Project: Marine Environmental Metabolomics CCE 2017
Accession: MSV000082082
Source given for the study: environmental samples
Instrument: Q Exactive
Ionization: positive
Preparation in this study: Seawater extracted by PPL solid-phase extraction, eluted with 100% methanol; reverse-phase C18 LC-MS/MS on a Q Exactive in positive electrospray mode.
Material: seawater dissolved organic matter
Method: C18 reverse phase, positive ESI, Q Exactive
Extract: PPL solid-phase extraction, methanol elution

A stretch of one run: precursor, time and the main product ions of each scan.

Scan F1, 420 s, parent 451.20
299.1277:329 313.1067:330 341.1386:349 355.1545:392 359.1509:316 373.1645:383 415.1728:370 419.1247:474 447.3458:348 451.2051:999

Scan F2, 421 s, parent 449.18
255.1385:73 265.1221:66 311.1278:98 329.1381:69 343.1549:72 371.1499:86 417.1560:115 431.1603:71 447.3508:86 449.1862:999

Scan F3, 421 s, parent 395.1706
215.1069:317 229.1225:351 257.1179:449 271.1333:359 285.1123:406 299.1277:352 317.1388:489 363.1464:346 377.1586:370 395.1698:999

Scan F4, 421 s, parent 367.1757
201.1281:694 229.1226:696 243.1378:723 271.1330:716 289.1438:999 303.1591:637 317.1388:777 335.1492:758 349.1654:815 367.1763:811

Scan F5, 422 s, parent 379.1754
227.1070:308 241.1229:432 255.1380:363 273.1484:363 301.1432:572 315.1593:380 319.1543:315 347.1483:325 361.1647:508 379.1757:999

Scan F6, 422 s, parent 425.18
227.1075:788 255.1022:820 269.1172:912 287.1278:999 315.1229:952 329.1391:774 347.1495:825 375.1449:756 393.1573:755 407.1704:777

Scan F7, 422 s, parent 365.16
227.1073:285 241.1231:265 259.1333:348 287.1280:443 305.1387:332 319.1538:302 333.1343:261 347.1488:320 347.1868:327 365.1585:999

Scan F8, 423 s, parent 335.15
215.1073:301 229.1227:382 257.1176:352 271.1341:306 275.1284:308 289.1435:299 299.1642:313 317.1384:394 317.1752:455 335.1479:999

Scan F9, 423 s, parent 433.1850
109.0650:661 267.1386:667 295.1319:708 309.1479:718 327.1586:696 355.1559:924 373.1658:698 387.1786:758 401.1609:999 415.1703:896

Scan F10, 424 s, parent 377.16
229.1225:111 257.1173:118 271.1332:125 285.1486:112 299.1277:153 317.1388:148 331.1539:113 359.1490:174 359.1881:144 377.1585:999

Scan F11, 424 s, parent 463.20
95.0857:124 279.1382:128 283.1329:117 325.1437:133 367.1539:124 385.1652:131 431.1225:187 431.1763:123 445.1801:209 463.2018:999

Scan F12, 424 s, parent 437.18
239.1074:572 257.1187:596 271.1328:658 299.1278:769 313.1433:567 327.1231:806 341.1388:586 345.1344:655 359.1495:999 405.1570:754

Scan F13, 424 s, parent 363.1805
243.1020:253 243.1380:244 257.1538:286 271.1341:250 285.1485:319 299.1641:336 317.1749:305 327.1593:275 345.1707:540 363.1806:999

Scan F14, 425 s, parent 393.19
227.1074:557 241.1229:540 255.1021:511 269.1538:532 287.1282:529 315.1589:555 329.1749:502 361.1267:642 375.1821:656 393.1922:999

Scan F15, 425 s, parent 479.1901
109.0649:85 253.1223:89 295.1329:94 323.1279:110 327.1240:99 341.1382:95 447.1653:127 447.3465:99 461.1813:102 479.1924:999

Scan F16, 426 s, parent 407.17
241.1226:120 269.1171:123 287.1281:129 301.1428:113 311.1277:130 329.1382:188 347.1498:116 375.1443:155 389.1540:132 407.1695:999

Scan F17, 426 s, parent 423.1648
239.1069:102 257.1175:118 285.1121:115 299.1278:119 331.1178:101 331.1548:118 345.1331:149 345.1708:100 391.1335:107 423.1640:999

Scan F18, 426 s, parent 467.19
211.1123:80 269.1176:87 297.1116:88 315.1230:76 329.1387:110 357.1331:88 375.1422:85 389.1617:83 435.1670:108 467.1897:999

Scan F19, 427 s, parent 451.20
253.1227:201 267.1390:191 341.1393:258 345.1714:198 373.1656:238 401.1608:219 419.1815:194 433.1872:250 447.3462:201 451.2021:999

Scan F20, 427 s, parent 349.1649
157.1015:256 229.1222:289 243.1383:354 257.1536:238 271.1332:310 285.1484:302 289.1435:317 303.1587:385 331.1540:486 349.1644:999

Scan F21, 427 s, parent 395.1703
215.1071:343 229.1230:324 257.1176:393 285.1120:345 299.1278:410 303.1228:346 317.1387:570 345.1337:315 363.1450:325 395.1694:999

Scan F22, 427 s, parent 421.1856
255.1369:199 297.1480:188 315.1594:165 325.1435:235 343.1554:276 371.1497:198 375.1826:166 389.1158:178 403.1747:310 421.1898:999

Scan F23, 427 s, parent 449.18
265.1218:72 283.1329:63 311.1276:87 325.1434:76 371.1486:76 371.1880:68 417.1534:101 431.2110:66 447.3470:62 449.1855:999

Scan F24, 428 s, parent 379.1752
213.0915:359 241.1224:422 255.1382:413 283.1329:377 301.1432:625 315.1590:386 319.1547:384 333.1699:390 361.1655:638 379.1754:999

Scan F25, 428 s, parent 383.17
203.1071:709 217.1231:644 227.1072:687 245.1174:822 259.1336:638 273.1124:902 287.1281:789 291.1228:748 305.1383:999 333.1340:597

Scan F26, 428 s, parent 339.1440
201.0911:99 215.1437:114 219.1017:132 229.1228:91 261.1121:103 261.1488:119 279.1227:110 307.1177:90 321.1709:95 339.1419:999

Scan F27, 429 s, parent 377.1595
257.1178:156 285.1486:160 299.1278:182 299.1641:173 317.1391:156 327.1601:166 331.1543:153 345.1340:158 359.1862:298 377.1588:999

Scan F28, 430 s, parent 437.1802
239.1081:615 241.1233:565 257.1176:617 281.1173:638 299.1277:925 327.1225:678 341.1414:572 359.1503:872 405.1549:999 419.1650:594

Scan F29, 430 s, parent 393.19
255.1384:816 297.1473:782 301.1424:815 315.1213:898 315.1583:957 329.1745:784 357.1690:805 361.1276:999 375.1834:947 393.1903:935

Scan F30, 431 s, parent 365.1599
217.1227:241 259.1324:264 287.1280:289 305.1386:256 319.1545:246 329.1754:238 333.1327:320 347.1486:338 347.1866:308 365.1583:999

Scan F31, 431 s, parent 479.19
295.1317:65 309.1115:65 323.1271:68 383.1498:70 401.1600:103 429.1560:78 447.1676:101 447.3459:96 461.1811:76 479.1907:999

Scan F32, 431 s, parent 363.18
257.1175:293 257.1537:302 271.1685:302 285.1485:446 299.1642:436 303.1230:343 303.1593:301 317.1750:437 345.1707:667 363.1813:999

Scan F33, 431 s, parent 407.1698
241.1231:115 269.1177:147 283.1328:154 287.1277:131 301.1430:129 329.1385:185 375.1417:195 389.1527:124 389.2045:113 407.1692:999

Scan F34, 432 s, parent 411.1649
215.0911:281 231.1023:187 245.1173:270 255.1022:208 273.1122:264 287.1278:192 315.1587:254 333.1328:238 379.1357:247 411.1666:999

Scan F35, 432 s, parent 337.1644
203.1066:449 217.1223:502 231.1382:555 245.1173:433 259.1329:605 273.1483:496 291.1595:499 301.1429:424 319.1538:719 337.1641:999

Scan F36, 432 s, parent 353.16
173.0960:467 187.1120:523 215.1075:645 229.1225:541 233.1178:568 243.1019:470 275.1282:697 293.1387:509 335.1492:449 353.1601:999

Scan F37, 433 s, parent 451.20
253.1233:302 267.1382:275 313.1432:392 327.1591:340 355.1545:267 373.1653:329 419.1776:281 433.1878:324 447.3502:298 451.2040:999

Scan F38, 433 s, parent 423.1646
215.1074:107 257.1166:98 271.0977:100 299.1637:106 313.1431:103 327.1589:115 345.1704:118 363.1427:101 391.1353:136 423.1629:999

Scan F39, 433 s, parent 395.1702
229.1225:348 257.1180:377 271.1330:341 285.1124:315 299.1276:332 303.1231:355 317.1389:525 335.1492:317 363.1453:371 395.1693:999

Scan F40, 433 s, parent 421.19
255.1011:171 283.1338:192 297.1483:226 311.1273:204 325.1440:162 343.1547:292 371.1496:167 389.1630:247 403.1733:286 421.1896:999

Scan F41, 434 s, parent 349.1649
215.1075:270 229.1227:343 243.1381:428 271.1329:382 285.1489:377 289.1437:320 303.1594:363 331.1540:459 331.1914:395 349.1643:999

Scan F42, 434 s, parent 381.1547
215.1067:261 229.1221:190 243.1010:208 257.1177:190 289.1068:222 303.1219:219 303.1583:217 349.1277:212 363.1809:201 381.1524:999

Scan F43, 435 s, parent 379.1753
213.1273:297 227.1071:302 259.1322:328 273.1487:308 283.1328:330 301.1431:532 315.1584:346 347.1503:413 361.1648:458 379.1757:999

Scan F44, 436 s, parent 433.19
173.0965:551 253.1230:532 267.1374:591 295.1326:600 309.1478:576 313.1424:566 327.1588:593 355.1547:789 401.1625:732 415.1701:999

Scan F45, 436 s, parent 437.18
239.1082:619 257.1167:623 281.1170:588 299.1280:855 313.1436:651 327.1222:641 341.1386:701 359.1491:859 387.1404:681 405.1525:999

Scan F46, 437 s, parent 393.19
227.1075:779 255.1028:793 255.1379:753 269.1531:971 287.1277:720 315.1217:824 315.1583:999 361.1274:923 375.1830:928 393.1881:849

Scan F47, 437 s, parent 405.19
239.1072:224 267.1384:257 295.1324:204 327.1229:222 327.1596:291 359.1865:237 369.1724:195 373.1671:204 387.1820:261 405.1923:999

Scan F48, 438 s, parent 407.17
227.1070:146 269.1173:137 283.1328:137 301.1432:131 315.1224:138 329.1389:154 347.1505:122 375.1452:179 389.1541:131 407.1691:999

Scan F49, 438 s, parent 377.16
157.1013:120 239.1080:122 271.1335:136 299.1278:156 299.1642:158 317.1385:187 331.1873:121 359.1482:133 359.1875:171 377.1588:999

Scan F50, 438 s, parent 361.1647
185.0964:128 241.1220:135 255.1385:178 283.1325:182 297.1476:115 301.1431:182 315.1587:255 343.1543:301 343.1918:143 361.1639:999

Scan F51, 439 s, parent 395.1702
257.1173:354 271.1331:278 285.1122:286 299.1278:256 303.1225:299 317.1387:403 345.1335:262 363.1443:320 377.1581:259 395.1693:999

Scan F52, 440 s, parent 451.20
257.1176:245 285.1485:243 295.1321:246 313.1431:310 341.1390:347 355.1541:277 373.1662:314 419.1785:281 433.1847:298 451.2042:999

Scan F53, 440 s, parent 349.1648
229.1225:364 243.1386:363 257.1540:293 271.1330:425 285.1485:366 289.1437:288 303.1588:504 317.1394:290 331.1540:485 349.1650:999

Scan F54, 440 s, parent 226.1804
81.0701:190 83.0857:158 95.0857:196 97.1013:147 107.0856:137 121.1013:139 163.1485:268 180.1749:675 181.1594:118 226.1806:999

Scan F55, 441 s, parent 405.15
225.1280:78 227.1068:70 267.1386:71 271.1328:71 299.1276:76 327.1594:94 341.1758:77 373.1233:81 387.1804:122 405.1525:999

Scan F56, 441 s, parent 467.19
269.1174:129 283.1330:173 311.1270:142 329.1395:149 339.1227:140 371.1494:143 375.1415:162 389.1571:175 435.1678:174 467.1909:999

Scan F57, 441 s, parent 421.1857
241.1223:191 283.1330:237 301.1441:196 325.1436:187 343.1548:259 357.1695:178 361.1658:200 389.1645:271 403.1713:208 421.1890:999

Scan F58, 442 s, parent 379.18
241.1226:435 255.1383:377 283.1326:340 301.1432:544 315.1591:321 319.1544:326 329.1386:333 347.1505:404 361.1654:472 379.1758:999

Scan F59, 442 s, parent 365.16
227.1067:252 241.1231:227 245.1176:252 259.1324:246 287.1277:355 301.1799:240 305.1384:250 347.1491:231 347.1867:231 365.1585:999

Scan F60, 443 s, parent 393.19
241.1230:461 255.1022:559 269.1170:469 287.1274:461 297.1477:470 315.1226:509 315.1590:578 361.1248:486 375.1830:621 393.1925:999

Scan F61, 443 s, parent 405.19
267.1383:211 299.1279:240 299.1649:215 327.1596:354 341.1758:258 345.1318:253 359.1863:247 373.1721:208 387.1828:315 405.1926:999

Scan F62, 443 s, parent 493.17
133.1012:67 163.0756:62 309.1486:63 355.1550:97 369.1710:82 383.1486:64 415.1745:76 447.3480:81 461.1864:101 493.1674:999

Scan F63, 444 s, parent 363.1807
257.1538:352 285.1485:425 299.1640:482 303.1231:348 303.1590:377 317.1747:412 327.1587:322 331.1509:332 345.1703:598 363.1806:999

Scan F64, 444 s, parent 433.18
93.0700:69 211.1122:71 253.1226:70 267.1382:92 295.1324:76 341.1397:80 355.1542:113 401.1616:113 415.1697:111 433.1859:999

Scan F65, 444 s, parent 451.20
239.1072:243 295.1318:298 313.1438:306 355.1548:361 359.1517:256 373.1656:429 419.1302:250 419.1800:329 433.1841:289 451.2026:999

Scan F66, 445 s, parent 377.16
211.1124:112 257.1172:119 271.1332:142 299.1282:146 299.1641:163 313.1795:122 317.1384:132 345.1384:127 359.1859:136 377.1581:999

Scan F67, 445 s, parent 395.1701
215.1068:131 229.1226:169 243.1016:137 257.1172:155 285.1123:155 299.1273:150 303.1226:149 317.1386:229 363.1436:145 395.1688:999

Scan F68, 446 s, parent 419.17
241.1229:59 253.1235:61 267.1401:69 281.1539:60 341.1420:62 359.1472:75 387.1412:93 401.1584:73 401.2018:88 419.1684:999

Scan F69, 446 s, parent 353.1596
145.1013:427 173.0963:792 191.1069:422 205.1225:712 215.1070:436 219.1018:999 233.1174:644 261.1121:444 275.1277:379 353.1603:484

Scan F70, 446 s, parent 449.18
283.1325:59 297.1490:60 311.1274:76 311.1641:57 325.1439:57 343.1555:66 371.1458:65 417.1538:110 431.2169:75 449.1829:999

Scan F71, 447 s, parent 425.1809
255.1015:332 269.1171:371 273.1119:368 287.1275:397 315.1221:470 333.1339:365 347.1492:465 375.1441:355 393.1542:345 425.1823:999

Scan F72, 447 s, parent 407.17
241.1231:160 297.1118:129 301.1433:140 315.1228:138 329.1379:179 329.1757:143 375.1437:194 389.1534:129 389.2041:132 407.1690:999

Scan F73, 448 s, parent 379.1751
213.1272:307 241.1226:377 255.1385:367 287.1278:329 301.1434:518 319.1546:361 333.1697:413 347.1502:416 361.1651:444 379.1757:999

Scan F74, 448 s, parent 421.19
269.1173:170 283.1330:196 315.1583:159 325.1436:164 343.1546:172 361.1655:163 371.1499:151 389.1630:180 403.1729:176 421.1880:999

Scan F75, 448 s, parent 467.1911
255.1016:134 269.1177:147 283.1326:127 311.1280:125 329.1397:114 357.1339:173 389.1593:116 435.1638:155 447.3475:114 467.1911:999

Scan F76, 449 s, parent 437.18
267.1017:675 271.1328:858 281.1168:658 299.1279:999 327.1227:652 341.1424:607 345.1340:659 359.1495:893 377.1604:682 405.1537:841

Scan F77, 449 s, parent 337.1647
171.1171:471 217.1224:525 231.1380:481 245.1174:463 259.1328:600 273.1487:442 277.1439:461 291.1593:468 319.1543:673 337.1642:999

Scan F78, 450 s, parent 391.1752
149.0236:999 253.1232:133 271.1323:117 285.1486:155 313.1434:190 327.1589:110 331.1544:170 359.1519:163 373.1624:173 391.1746:922

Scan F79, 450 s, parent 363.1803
229.1224:316 257.1540:358 271.1330:310 285.1489:512 299.1644:450 303.1585:352 317.1749:434 327.1591:448 345.1700:668 363.1806:999

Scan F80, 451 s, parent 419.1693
281.1522:68 299.1281:70 313.1440:65 341.1401:76 341.1747:73 355.1907:67 383.1884:69 387.1445:94 401.2033:73 419.1684:999

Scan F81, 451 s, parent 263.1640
119.0859:71 133.1015:65 147.0808:108 161.0964:111 189.0909:90 203.1069:80 203.1433:82 207.1019:100 245.1537:87 263.1642:999

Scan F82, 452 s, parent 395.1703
215.1071:298 229.1227:285 257.1175:366 271.1331:270 285.1122:235 303.1230:253 317.1388:377 345.1336:216 363.1444:330 395.1692:999

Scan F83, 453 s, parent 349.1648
229.1222:297 243.1383:375 257.1532:241 271.1331:388 285.1487:255 289.1437:306 303.1593:354 331.1535:311 331.1907:297 349.1641:999

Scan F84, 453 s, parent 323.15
95.0492:213 109.0650:219 127.0755:240 203.1070:263 217.1226:284 231.1019:210 245.1176:314 263.1279:231 265.1438:334 323.1483:999

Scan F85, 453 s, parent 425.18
199.1124:710 227.1073:852 255.1017:837 269.1177:746 273.1125:770 287.1275:999 301.1074:681 315.1225:968 347.1496:956 393.1575:685

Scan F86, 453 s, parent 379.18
241.1229:387 259.1325:384 273.1485:371 283.1328:324 301.1432:501 315.1591:312 329.1383:350 347.1498:373 361.1639:371 379.1750:999

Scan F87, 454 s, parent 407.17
241.1228:113 269.1189:140 287.1287:117 297.1133:135 301.1443:120 315.1237:128 329.1430:134 329.1770:128 375.1415:156 407.1708:999

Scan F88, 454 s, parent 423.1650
215.1077:124 257.1168:105 271.1315:115 285.1107:105 285.1468:115 313.1413:103 345.1372:107 345.1712:119 391.1306:100 423.1606:999

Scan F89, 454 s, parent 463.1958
107.0860:84 119.0857:93 269.1167:83 279.1382:93 325.1440:107 353.1385:116 371.1478:94 385.1635:128 431.1780:132 463.2000:999

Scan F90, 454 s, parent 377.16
225.1279:109 257.1169:124 271.1333:113 299.1277:147 299.1640:123 313.1800:115 317.1390:110 345.1341:138 359.1877:145 377.1579:999

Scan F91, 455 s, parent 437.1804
281.1169:94 285.1122:95 299.1277:112 313.1434:93 327.1226:123 341.1388:98 345.1333:97 359.1473:100 405.1529:143 437.1859:999

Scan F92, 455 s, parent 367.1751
201.0911:343 201.1273:294 215.1073:317 229.1225:454 243.1378:355 257.1173:337 275.1281:326 289.1433:500 335.1498:363 367.1740:999

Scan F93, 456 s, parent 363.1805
215.1070:304 243.1383:308 257.1535:477 285.1486:613 299.1640:390 303.1594:360 317.1748:453 331.1549:393 345.1702:626 363.1806:999

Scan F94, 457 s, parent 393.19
227.1073:461 241.1224:392 255.1381:557 297.1480:417 301.1073:395 315.1226:411 315.1587:495 333.1336:413 375.1809:442 393.1922:999

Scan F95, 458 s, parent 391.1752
149.0236:942 253.1227:115 267.1379:124 271.1328:146 299.1276:136 313.1428:129 331.1549:172 359.1496:151 373.1626:165 391.1747:999

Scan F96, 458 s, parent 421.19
241.1225:133 283.1323:164 297.1479:124 301.1443:122 311.1276:124 343.1546:194 371.1497:129 389.1607:168 403.1721:139 421.1855:999

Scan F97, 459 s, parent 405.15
253.1233:79 267.1376:92 285.1483:80 299.1642:79 327.1600:88 341.1754:91 345.1721:76 359.1854:75 387.1770:124 405.1524:999

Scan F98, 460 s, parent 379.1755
241.1225:431 255.1383:299 259.1324:278 273.1487:318 287.1281:290 301.1432:500 319.1546:359 333.1686:303 347.1503:383 379.1752:999

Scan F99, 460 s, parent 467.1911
269.1173:806 283.1331:829 297.1119:864 297.1478:726 329.1387:999 357.1334:865 389.1602:798 417.1535:700 435.1660:882 447.3477:780

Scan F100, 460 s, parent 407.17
269.1176:122 283.1327:101 287.1279:107 301.1433:106 311.1277:105 315.1223:113 329.1388:156 375.1422:157 389.2007:101 407.1688:999
